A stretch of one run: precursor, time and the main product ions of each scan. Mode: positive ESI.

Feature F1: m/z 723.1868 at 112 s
441.092 | 100; 399.081 | 41; 381.071 | 58; 351.061 | 12; 333.048 | 7; 321.049 | 40; 291.037 | 14; 279.039 | 14; 261.028 | 47; 240.023 | 7

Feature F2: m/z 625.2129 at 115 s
625.211 | 100; 559.146 | 7; 475.123 | 9; 445.112 | 8; 427.102 | 20; 409.092 | 16; 397.092 | 9; 367.081 | 21; 343.081 | 20; 313.071 | 29

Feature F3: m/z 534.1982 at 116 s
534.198 | 64; 475.124 | 55; 457.114 | 100; 439.102 | 39; 421.093 | 22; 379.081 | 11; 355.081 | 38; 337.070 | 27; 307.060 | 14; 60.082 | 12

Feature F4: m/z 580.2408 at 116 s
406.054 | 3; 376.022 | 3; 222.113 | 100; 161.060 | 6; 140.068 | 10; 132.102 | 5; 118.086 | 3; 52.908 | 2

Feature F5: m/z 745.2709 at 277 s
387.144 | 100; 357.133 | 24; 355.118 | 3; 235.096 | 3; 233.079 | 3; 203.070 | 3; 181.050 | 8; 167.070 | 9; 151.039 | 3; 137.060 | 38

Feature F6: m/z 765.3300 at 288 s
579.729 | 22; 579.228 | 74; 471.190 | 14; 429.180 | 20; 411.169 | 45; 395.204 | 15; 393.196 | 36; 392.697 | 100; 392.195 | 84; 339.123 | 23

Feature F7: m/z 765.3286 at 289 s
579.227 | 98; 395.204 | 83; 393.188 | 71; 358.137 | 66; 357.133 | 63; 340.126 | 36; 339.123 | 42; 326.111 | 53; 325.107 | 55; 153.055 | 100

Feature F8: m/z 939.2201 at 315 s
769.139 | 12; 699.132 | 34; 691.107 | 11; 667.107 | 33; 649.101 | 10; 635.081 | 12; 441.059 | 14; 211.097 | 10; 209.081 | 18; 167.070 | 100

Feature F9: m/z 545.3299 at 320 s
545.330 | 100; 527.155 | 1; 437.106 | 1; 413.124 | 1; 317.084 | 17

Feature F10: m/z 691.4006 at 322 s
691.398 | 100; 673.536 | 2; 513.356 | 12; 511.338 | 13; 464.406 | 2; 300.945 | 2; 242.044 | 2; 229.897 | 2; 141.024 | 2

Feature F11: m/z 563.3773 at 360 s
369.223 | 8; 329.192 | 27; 283.151 | 24; 253.141 | 84; 223.130 | 52; 207.099 | 100; 193.120 | 11; 177.088 | 100; 161.940 | 4; 82.924 | 4

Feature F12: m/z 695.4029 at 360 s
695.402 | 26; 385.190 | 25; 367.179 | 100; 269.105 | 4; 99.040 | 3

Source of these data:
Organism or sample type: Ratibida pinnata
Acquired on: Orbitrap Fusion
Material: leaf
Setting: botanical garden, adult live plants
Data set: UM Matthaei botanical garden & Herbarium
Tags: Plant peptides
